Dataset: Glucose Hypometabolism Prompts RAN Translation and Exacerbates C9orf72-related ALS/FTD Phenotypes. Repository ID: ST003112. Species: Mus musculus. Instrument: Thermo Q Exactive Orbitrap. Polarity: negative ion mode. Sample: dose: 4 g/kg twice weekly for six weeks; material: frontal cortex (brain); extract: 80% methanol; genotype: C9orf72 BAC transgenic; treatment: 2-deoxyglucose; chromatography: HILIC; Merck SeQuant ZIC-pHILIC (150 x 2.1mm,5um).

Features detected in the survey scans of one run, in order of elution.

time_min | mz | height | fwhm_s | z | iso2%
0.34 | 116.934 | 4.4e4 | 15 | - | -
0.52 | 125.900 | 2.6e4 | 7 | - | -
0.68 | 125.900 | 3.1e4 | 10 | - | -
0.73 | 127.004 | 5.9e4 | 70 | - | -
0.91 | 125.900 | 3.5e4 | 25 | - | -
1.00 | 105.019 | 8.4e4 | 8 | - | -
1.02 | 135.031 | 3.1e4 | 25 | - | -
1.16 | 105.019 | 8.5e4 | 15 | - | -
1.18 | 119.030 | 2.6e4 | 19 | - | -
1.36 | 125.900 | 3.0e4 | 19 | - | -
1.39 | 105.019 | 8.3e4 | 19 | - | -
1.46 | 135.031 | 3.0e4 | 22 | - | -
1.57 | 125.900 | 3.0e4 | 19 | - | -
1.62 | 119.030 | 2.8e4 | 25 | - | -
1.80 | 127.003 | 5.2e4 | 5 | - | -
1.86 | 135.031 | 3.2e4 | 24 | - | -
1.89 | 374.244 | 1.6e5 | 14 | 1 | -
1.89 | 313.078 | 4.9e4 | 17 | - | -
1.91 | 434.265 | 2.1e5 | 14 | 1 | -
1.91 | 127.004 | 6.5e4 | 24 | - | -
1.91 | 169.834 | 2.9e4 | 23 | - | -
1.91 | 167.836 | 2.5e4 | 23 | - | -
1.93 | 376.968 | 6.1e4 | 10 | - | -
1.95 | 250.976 | 2.5e4 | 10 | - | -
1.97 | 367.212 | 6.5e4 | 15 | 1 | -
1.97 | 445.199 | 4.8e4 | 14 | 1 | -
1.99 | 239.059 | 1.3e5 | 22 | - | -
2.01 | 369.980 | 5.1e4 | 9 | - | -
2.01 | 223.028 | 2.5e4 | 22 | - | -
2.04 | 211.134 | 6.1e4 | 17 | - | -
2.04 | 365.033 | 3.8e4 | 13 | - | -
2.04 | 223.134 | 3.2e4 | 18 | - | -
2.04 | 301.111 | 3.2e4 | 8 | - | -
2.04 | 235.170 | 2.4e4 | 27 | - | -
2.08 | 367.233 | 4.1e4 | 10 | - | -
2.10 | 191.108 | 1.1e5 | 13 | 1 | -
2.14 | 274.979 | 6.7e4 | 8 | - | -
2.14 | 195.139 | 4.5e4 | 9 | - | -
2.16 | 233.046 | 1.6e5 | 9 | - | -
2.16 | 165.041 | 8.1e4 | 31 | - | -
2.16 | 225.062 | 4.6e4 | 14 | - | -
2.16 | 125.900 | 3.9e4 | 47 | - | -
2.16 | 197.852 | 2.7e4 | 34 | - | -
2.16 | 241.144 | 2.7e4 | 17 | - | -
2.16 | 337.150 | 2.5e4 | 9 | - | -
2.18 | 257.176 | 4.9e4 | 19 | - | -
2.18 | 309.191 | 3.2e4 | 12 | - | -
2.18 | 236.096 | 3.1e4 | 8 | - | -
2.18 | 309.171 | 2.6e4 | 14 | - | -
2.21 | 383.228 | 4.5e4 | 12 | - | -
2.21 | 297.146 | 3.2e4 | 9 | - | -
2.23 | 193.087 | 2.7e4 | 17 | - | -
2.23 | 287.197 | 2.7e4 | 10 | - | -
2.23 | 166.018 | 2.6e4 | 8 | - | -
2.25 | 269.139 | 2.4e4 | 22 | - | -
2.27 | 231.160 | 2.7e4 | 14 | - | -
2.29 | 201.149 | 8.2e4 | 9 | - | -
2.29 | 197.082 | 4.2e4 | 9 | - | -
2.31 | 127.003 | 5.2e4 | 10 | - | -
2.34 | 114.936 | 1.1e5 | 25 | - | -
2.34 | 255.010 | 2.6e4 | 8 | - | -
2.36 | 230.997 | 5.4e4 | 9 | - | -
2.38 | 187.134 | 8.4e4 | 16 | - | -
2.40 | 213.149 | 4.4e4 | 21 | - | -
2.42 | 162.982 | 5.9e4 | 8 | - | -
2.45 | 349.002 | 7.9e4 | 12 | 1 | -
2.45 | 227.041 | 6.7e4 | 8 | - | -
2.45 | 253.144 | 3.5e4 | 17 | - | -
2.47 | 351.217 | 1.1e5 | 15 | 1 | -
2.47 | 215.129 | 8.6e4 | 11 | - | -
2.49 | 127.003 | 5.5e4 | 12 | - | -
2.49 | 229.144 | 4.4e4 | 21 | - | -
2.49 | 287.161 | 3.1e4 | 11 | - | -
2.51 | 199.134 | 1.0e5 | 17 | 1 | -
2.51 | 150.056 | 6.3e4 | 22 | - | -
2.51 | 144.045 | 6.2e4 | 11 | - | -
2.51 | 217.144 | 3.8e4 | 12 | - | -
2.51 | 119.030 | 2.6e4 | 51 | - | -
2.53 | 173.118 | 1.8e5 | 9 | 1 | -
2.56 | 151.040 | 1.6e5 | 15 | 1 | -
2.56 | 118.918 | 1.1e5 | 50 | - | -
2.58 | 237.080 | 6.4e4 | 25 | - | -
2.62 | 125.900 | 3.1e4 | 11 | - | -
2.65 | 201.113 | 7.8e4 | 13 | - | -
2.65 | 122.033 | 5.2e4 | 11 | - | -
2.65 | 127.003 | 4.8e4 | 8 | - | -
2.65 | 132.057 | 3.0e4 | 12 | - | -
2.65 | 221.082 | 2.9e4 | 11 | - | -
2.67 | 333.007 | 1.0e5 | 11 | 1 | -
2.67 | 114.936 | 1.0e5 | 9 | - | -
2.67 | 230.997 | 5.5e4 | 9 | - | -
2.69 | 177.092 | 3.1e4 | 20 | - | -
2.69 | 203.129 | 2.6e4 | 17 | - | -
2.71 | 122.061 | 4.1e4 | 12 | - | -
2.71 | 499.292 | 2.4e4 | 16 | - | -
2.73 | 136.040 | 1.7e5 | 12 | 1 | -
2.73 | 108.045 | 1.4e5 | 14 | - | -
2.76 | 200.986 | 1.7e5 | 8 | 1 | -
2.76 | 187.007 | 8.6e4 | 8 | - | -
2.76 | 149.001 | 3.2e4 | 7 | - | -
2.78 | 239.032 | 1.9e5 | 7 | - | -
2.78 | 159.102 | 1.4e5 | 14 | - | -
2.78 | 277.122 | 5.9e4 | 12 | - | -
2.80 | 114.936 | 1.1e5 | 13 | - | -
2.80 | 498.289 | 8.3e4 | 16 | - | -
2.80 | 125.900 | 3.5e4 | 7 | - | -
2.80 | 119.030 | 3.1e4 | 14 | - | -
2.80 | 253.050 | 2.8e4 | 13 | - | -
2.82 | 163.076 | 7.5e4 | 7 | - | -
2.82 | 329.233 | 7.3e4 | 10 | - | -
2.87 | 353.233 | 7.5e4 | 9 | 1 | -
2.87 | 170.082 | 6.5e4 | 8 | - | -
2.87 | 303.138 | 6.0e4 | 6 | - | -
2.87 | 185.118 | 5.7e4 | 25 | - | -
2.87 | 168.103 | 4.6e4 | 5 | - | -
2.87 | 126.905 | 2.6e4 | 56 | - | -
2.87 | 199.097 | 2.6e4 | 65 | - | -
2.89 | 512.268 | 1.8e5 | 22 | 1 | -
2.89 | 510.253 | 1.4e5 | 6 | 1 | -
2.89 | 375.184 | 1.4e5 | 8 | 1 | -
2.89 | 187.097 | 1.0e5 | 17 | - | -
2.89 | 129.092 | 9.3e4 | 10 | - | -
2.89 | 174.829 | 7.6e4 | 18 | - | -
2.89 | 189.113 | 7.6e4 | 8 | - | -
2.89 | 536.266 | 7.1e4 | 10 | 1 | -
2.89 | 241.073 | 6.4e4 | 14 | - | -
2.89 | 269.114 | 5.7e4 | 5 | - | -
2.89 | 127.003 | 5.6e4 | 12 | - | -
2.89 | 243.171 | 5.5e4 | 5 | - | -
2.89 | 144.992 | 4.5e4 | 5 | - | -
2.89 | 183.102 | 4.4e4 | 8 | - | -
2.89 | 128.573 | 4.3e4 | 8 | - | -
2.89 | 201.149 | 3.9e4 | 6 | - | -
2.89 | 245.139 | 3.8e4 | 8 | - | -
2.89 | 135.031 | 3.7e4 | 69 | - | -
2.89 | 211.097 | 3.6e4 | 18 | - | -
2.89 | 380.173 | 2.8e4 | 6 | - | -
2.89 | 167.119 | 2.6e4 | 6 | - | -
2.89 | 176.826 | 2.5e4 | 18 | - | -
2.89 | 213.113 | 2.4e4 | 17 | - | -
2.91 | 168.836 | 2.6e5 | 17 | - | -
2.91 | 145.087 | 1.9e5 | 8 | - | -
2.91 | 596.287 | 1.5e5 | 10 | 1 | -
2.91 | 321.094 | 1.1e5 | 5 | - | -
2.91 | 407.174 | 1.1e5 | 8 | 1 | -
2.91 | 369.228 | 7.6e4 | 10 | 1 | -
2.91 | 409.190 | 5.4e4 | 6 | - | -
2.91 | 423.169 | 4.9e4 | 6 | - | -
2.91 | 391.179 | 4.9e4 | 6 | - | -
2.91 | 540.280 | 3.6e4 | 9 | - | -
2.91 | 175.097 | 3.4e4 | 12 | - | -
2.91 | 212.129 | 3.4e4 | 6 | - | -
2.91 | 175.025 | 2.9e4 | 21 | - | -
2.91 | 618.270 | 2.8e4 | 9 | - | -
2.91 | 528.264 | 2.6e4 | 8 | - | -
2.91 | 612.262 | 2.6e4 | 6 | - | -
2.93 | 228.160 | 5.5e4 | 8 | - | -
2.93 | 678.290 | 2.9e4 | 10 | - | -
2.95 | 148.040 | 3.5e4 | 15 | - | -
3.02 | 199.061 | 7.0e4 | 18 | - | -
3.02 | 153.103 | 2.9e4 | 17 | - | -
3.04 | 155.071 | 7.7e4 | 28 | - | -
3.04 | 185.027 | 7.2e4 | 21 | 1 | -
3.04 | 119.030 | 3.0e4 | 17 | - | -
3.08 | 125.900 | 4.4e4 | 18 | - | -
3.12 | 112.953 | 1.8e5 | 5 | - | -
3.12 | 105.019 | 1.0e5 | 113 | - | -
3.15 | 216.033 | 9.9e4 | 24 | - | -
3.15 | 204.970 | 5.0e4 | 18 | - | -
3.15 | 207.012 | 4.2e4 | 16 | - | -
3.15 | 212.009 | 2.8e4 | 10 | - | -
3.17 | 165.055 | 5.7e4 | 33 | - | -
3.17 | 186.966 | 3.4e4 | 15 | - | -
3.17 | 289.024 | 2.6e4 | 18 | - | -
3.19 | 125.900 | 4.2e4 | 8 | - | -
3.21 | 135.031 | 3.8e4 | 15 | - | -
3.25 | 112.992 | 2.2e5 | 16 | - | -
3.25 | 112.821 | 1.2e5 | 10 | - | -
3.25 | 112.972 | 1.0e5 | 15 | - | -
3.25 | 356.103 | 3.6e4 | 27 | - | -
3.25 | 203.916 | 2.6e4 | 10 | - | -
3.27 | 112.993 | 1.4e5 | 19 | - | -
3.27 | 113.151 | 1.2e5 | 10 | - | -
3.27 | 201.918 | 3.9e4 | 20 | - | -
3.27 | 193.108 | 3.2e4 | 21 | - | -
3.29 | 152.978 | 9.2e4 | 13 | - | -
3.29 | 213.964 | 8.2e4 | 16 | - | -
3.29 | 197.963 | 7.0e4 | 11 | - | -
3.29 | 127.003 | 6.3e4 | 31 | - | -
3.29 | 125.900 | 4.9e4 | 21 | - | -
3.29 | 170.944 | 4.0e4 | 11 | - | -
3.29 | 153.067 | 2.5e4 | 15 | - | -
3.31 | 172.991 | 1.1e5 | 13 | - | -
3.31 | 122.022 | 5.9e4 | 18 | - | -
3.31 | 285.031 | 5.7e4 | 13 | - | -
3.31 | 157.062 | 3.7e4 | 5 | - | -
3.31 | 101.002 | 3.5e4 | 16 | - | -
3.31 | 264.934 | 3.1e4 | 9 | - | -
3.31 | 234.981 | 3.0e4 | 10 | - | -
3.33 | 182.045 | 1.9e5 | 23 | - | -
3.33 | 210.962 | 3.1e4 | 11 | - | -
3.38 | 215.993 | 7.9e4 | 20 | - | -
3.40 | 113.016 | 2.8e5 | 11 | - | -
3.42 | 158.910 | 8.0e4 | 18 | - | -
3.44 | 121.041 | 3.2e5 | 19 | 1 | -
3.44 | 181.062 | 8.1e4 | 20 | - | -
3.46 | 287.002 | 8.2e4 | 11 | - | -
3.46 | 132.982 | 6.0e4 | 216 | - | -
3.46 | 281.248 | 3.5e4 | 79 | - | -
3.46 | 355.076 | 2.5e4 | 14 | - | -
3.48 | 215.038 | 3.3e4 | 13 | - | -
3.48 | 304.078 | 2.5e4 | 21 | - | -
3.50 | 116.907 | 2.8e5 | 9 | - | -
3.50 | 354.105 | 4.6e4 | 23 | - | -
3.50 | 185.118 | 2.9e4 | 99 | - | -
3.52 | 118.904 | 2.5e5 | 10 | - | -
3.52 | 160.897 | 1.3e5 | 14 | - | -
3.52 | 120.901 | 8.8e4 | 14 | - | -
3.52 | 222.897 | 4.9e4 | 14 | - | -
3.52 | 164.891 | 4.6e4 | 14 | - | -
3.52 | 199.007 | 4.0e4 | 17 | - | -
3.52 | 224.894 | 3.8e4 | 14 | - | -
3.52 | 193.050 | 3.3e4 | 30 | - | -
3.54 | 121.031 | 1.8e5 | 320 | - | -
3.54 | 162.894 | 1.4e5 | 15 | - | -
3.54 | 119.030 | 3.6e4 | 22 | - | -
3.54 | 119.038 | 3.4e4 | 66 | - | -
3.57 | 114.936 | 9.5e4 | 23 | - | -
3.59 | 241.083 | 1.3e5 | 21 | 1 | -
3.59 | 301.104 | 1.1e5 | 21 | 1 | -
3.59 | 113.018 | 6.9e4 | 17 | - | -
3.59 | 277.059 | 4.3e4 | 19 | - | -
3.61 | 127.003 | 5.8e4 | 13 | - | -
3.65 | 121.041 | 8.8e4 | 11 | - | -
3.65 | 125.900 | 4.0e4 | 20 | - | -
3.68 | 340.924 | 4.5e4 | 119 | - | -
3.72 | 276.931 | 2.8e4 | 87 | - | -
3.74 | 205.035 | 1.2e5 | 19 | 1 | -
3.77 | 220.082 | 2.7e4 | 22 | - | -
3.79 | 119.030 | 2.7e4 | 26 | - | -
3.81 | 224.005 | 6.5e4 | 19 | - | -
3.81 | 171.012 | 2.5e4 | 15 | - | -
3.83 | 139.087 | 2.6e4 | 32 | - | -
3.90 | 164.035 | 5.7e4 | 37 | - | -
3.90 | 236.092 | 3.1e4 | 33 | - | -
3.92 | 129.030 | 1.2e5 | 16 | - | -
3.92 | 308.100 | 2.9e4 | 19 | - | -
3.92 | 173.118 | 2.4e4 | 63 | - | -
3.95 | 188.986 | 1.6e5 | 12 | - | -
3.95 | 248.079 | 3.0e4 | 20 | - | -
3.99 | 135.031 | 3.3e4 | 20 | - | -
4.01 | 159.066 | 1.2e5 | 23 | 1 | -
4.01 | 202.108 | 4.6e4 | 27 | - | -
4.01 | 219.098 | 2.7e4 | 15 | - | -
4.04 | 143.991 | 3.1e4 | 99 | - | -
4.06 | 206.082 | 3.1e4 | 27 | - | -
4.08 | 87.020 | 2.3e5 | 15 | - | -
4.22 | 127.004 | 5.7e4 | 159 | - | -
4.22 | 119.030 | 2.9e4 | 37 | - | -
4.26 | 204.981 | 3.1e4 | 14 | - | -
4.29 | 159.030 | 4.0e4 | 34 | - | -
4.29 | 235.104 | 3.9e4 | 18 | - | -
4.29 | 135.031 | 3.2e4 | 51 | - | -
4.29 | 168.999 | 3.0e4 | 18 | - | -
4.31 | 227.005 | 3.0e4 | 15 | - | -
4.42 | 193.071 | 6.0e4 | 16 | - | -
4.42 | 172.098 | 4.4e4 | 32 | - | -
4.42 | 222.026 | 2.8e4 | 18 | - | -
4.44 | 133.050 | 3.4e4 | 19 | - | -
4.44 | 122.072 | 2.9e4 | 95 | - | -
4.47 | 166.051 | 1.4e5 | 16 | 1 | -
4.47 | 261.134 | 2.9e4 | 23 | - | -
4.47 | 290.063 | 2.7e4 | 16 | - | -
4.49 | 287.088 | 1.0e5 | 16 | 1 | -
4.51 | 227.067 | 1.6e5 | 16 | 1 | -
4.51 | 263.044 | 5.1e4 | 16 | - | -
4.56 | 242.013 | 4.8e4 | 16 | - | -
4.56 | 409.190 | 3.1e4 | 35 | - | -
4.60 | 112.987 | 4.7e4 | 17 | - | -
4.62 | 83.014 | 1.0e5 | 16 | - | -
4.62 | 467.301 | 2.5e4 | 29 | - | -
4.64 | 193.023 | 6.9e4 | 12 | - | -
4.64 | 112.017 | 5.3e4 | 15 | - | -
4.64 | 151.012 | 4.8e4 | 13 | - | -
4.64 | 197.022 | 4.6e4 | 13 | - | -
4.64 | 162.077 | 3.5e4 | 16 | - | -
4.64 | 132.868 | 2.7e4 | 51 | - | -
4.67 | 235.104 | 4.1e4 | 12 | - | -
4.67 | 133.992 | 4.0e4 | 13 | - | -
4.69 | 174.829 | 7.1e4 | 31 | - | -
4.69 | 111.016 | 4.3e4 | 11 | - | -
4.69 | 295.068 | 3.7e4 | 15 | - | -
4.69 | 111.017 | 3.5e4 | 8 | - | -
4.71 | 192.066 | 6.1e4 | 24 | - | -
4.71 | 119.030 | 3.0e4 | 57 | - | -
4.71 | 176.826 | 2.7e4 | 27 | - | -
4.71 | 133.052 | 2.5e4 | 38 | - | -
4.73 | 203.092 | 1.1e5 | 17 | 1 | -
4.78 | 114.936 | 1.2e5 | 87 | - | -
4.78 | 147.066 | 4.1e4 | 14 | - | -
4.80 | 315.106 | 7.2e4 | 13 | 1 | -
4.80 | 83.050 | 3.5e4 | 16 | - | -
4.80 | 269.079 | 3.0e4 | 14 | - | -
4.82 | 277.110 | 6.3e4 | 14 | - | -
4.82 | 220.065 | 3.8e4 | 23 | - | -
4.89 | 147.946 | 5.6e4 | 98 | - | -
4.89 | 159.102 | 5.6e4 | 18 | - | -
4.95 | 203.997 | 8.0e4 | 14 | - | -
4.99 | 142.957 | 1.2e5 | 11 | - | -
4.99 | 125.900 | 5.2e4 | 75 | - | -
4.99 | 144.954 | 3.6e4 | 11 | - | -
4.99 | 241.119 | 3.3e4 | 20 | - | -
4.99 | 381.008 | 2.9e4 | 17 | - | -
5.03 | 112.999 | 2.0e5 | 94 | - | -
5.03 | 119.039 | 3.3e4 | 33 | - | -
5.03 | 224.023 | 2.7e4 | 13 | - | -
5.03 | 141.092 | 2.5e4 | 102 | - | -
5.05 | 138.031 | 2.5e4 | 167 | - | -
5.07 | 161.045 | 1.2e5 | 72 | - | -
5.07 | 116.972 | 9.8e4 | 145 | - | -
5.07 | 83.025 | 5.6e4 | 171 | - | -
5.07 | 490.117 | 5.5e4 | 30 | 1 | -
5.07 | 135.031 | 4.0e4 | 7 | - | -
5.07 | 118.969 | 3.7e4 | 19 | - | -
5.07 | 145.037 | 3.4e4 | 7 | - | -
5.07 | 181.013 | 3.2e4 | 10 | - | -
5.07 | 167.002 | 2.6e4 | 7 | - | -
5.09 | 430.095 | 1.3e5 | 29 | - | -
5.09 | 636.163 | 9.6e4 | 22 | - | -
5.09 | 366.014 | 6.2e4 | 18 | - | -
5.09 | 324.048 | 3.5e4 | 20 | - | -
5.09 | 816.254 | 3.5e4 | 7 | - | -
5.09 | 112.015 | 3.1e4 | 115 | - | -
5.09 | 455.189 | 2.4e4 | 7 | - | -
5.11 | 188.093 | 8.2e4 | 14 | - | -
5.11 | 205.035 | 5.8e4 | 27 | - | -
5.11 | 155.035 | 4.1e4 | 109 | - | -
5.11 | 639.162 | 3.3e4 | 11 | - | -
5.13 | 326.079 | 9.1e4 | 18 | - | -
5.13 | 559.181 | 6.6e4 | 13 | - | -
5.13 | 134.040 | 6.5e4 | 10 | - | -
5.13 | 149.027 | 3.6e4 | 8 | - | -
5.13 | 141.055 | 3.1e4 | 109 | - | -
5.15 | 543.177 | 2.4e5 | 19 | 1 | -
5.15 | 267.086 | 1.9e5 | 18 | - | -
5.15 | 326.271 | 1.1e5 | 5 | - | -
5.15 | 458.155 | 8.7e4 | 12 | - | -
5.15 | 128.933 | 6.7e4 | 6 | - | -
5.15 | 530.279 | 5.4e4 | 24 | - | -
5.15 | 148.044 | 5.0e4 | 11 | - | -
5.15 | 302.051 | 4.2e4 | 18 | - | -
5.15 | 408.100 | 4.0e4 | 23 | - | -
5.15 | 139.007 | 4.0e4 | 32 | - | -
5.15 | 152.986 | 3.5e4 | 11 | - | -
5.17 | 312.095 | 3.5e5 | 17 | 1 | -
5.17 | 156.991 | 3.2e5 | 372 | - | -
5.17 | 326.084 | 1.8e5 | 17 | - | -
5.17 | 134.042 | 1.7e5 | 12 | - | -
5.17 | 134.052 | 1.6e5 | 14 | - | -
5.17 | 288.072 | 1.0e5 | 17 | - | -
5.17 | 326.142 | 9.9e4 | 15 | - | -
5.17 | 134.041 | 9.4e4 | 16 | - | -
5.17 | 266.101 | 8.3e4 | 15 | - | -
5.17 | 326.147 | 7.7e4 | 7 | - | -
5.17 | 350.071 | 5.8e4 | 14 | - | -
5.17 | 122.033 | 5.2e4 | 20 | - | -
5.17 | 302.083 | 5.1e4 | 11 | - | -
5.19 | 134.005 | 9.2e4 | 15 | - | -
5.19 | 615.188 | 5.1e4 | 18 | - | -
5.19 | 119.030 | 4.2e4 | 25 | - | -
5.19 | 313.090 | 3.6e4 | 6 | - | -
5.19 | 593.207 | 3.5e4 | 6 | - | -
5.21 | 408.113 | 3.0e5 | 23 | 1 | -
5.21 | 81.529 | 2.1e5 | 17 | - | -
5.21 | 126.936 | 1.3e5 | 13 | - | -
5.21 | 128.933 | 9.5e4 | 8 | - | -
5.21 | 170.997 | 9.2e4 | 30 | - | -
5.21 | 352.105 | 9.2e4 | 28 | - | -
5.21 | 309.095 | 7.1e4 | 18 | - | -
5.21 | 555.167 | 7.0e4 | 15 | - | -
5.21 | 173.045 | 6.9e4 | 18 | - | -
5.21 | 271.105 | 4.7e4 | 5 | - | -
5.21 | 200.056 | 4.4e4 | 14 | - | -
5.21 | 158.046 | 3.8e4 | 7 | - | -
5.23 | 808.268 | 2.9e5 | 17 | 1 | 14
5.23 | 191.020 | 1.5e5 | 29 | - | -
5.23 | 107.036 | 1.1e5 | 17 | - | -
5.23 | 370.074 | 9.8e4 | 19 | - | -
5.23 | 101.061 | 9.4e4 | 233 | - | -
5.23 | 807.272 | 8.0e4 | 17 | - | -
5.23 | 364.066 | 7.8e4 | 19 | - | -
5.23 | 380.082 | 6.4e4 | 15 | - | -
5.23 | 441.119 | 5.9e4 | 5 | - | -
5.23 | 231.134 | 5.6e4 | 14 | - | -
5.23 | 325.307 | 5.2e4 | 8 | - | -
5.23 | 328.063 | 4.9e4 | 14 | - | -
5.23 | 237.091 | 4.9e4 | 23 | - | -
5.23 | 332.061 | 4.7e4 | 19 | - | -
5.23 | 159.052 | 4.2e4 | 8 | - | -
5.23 | 326.922 | 4.2e4 | 14 | - | -
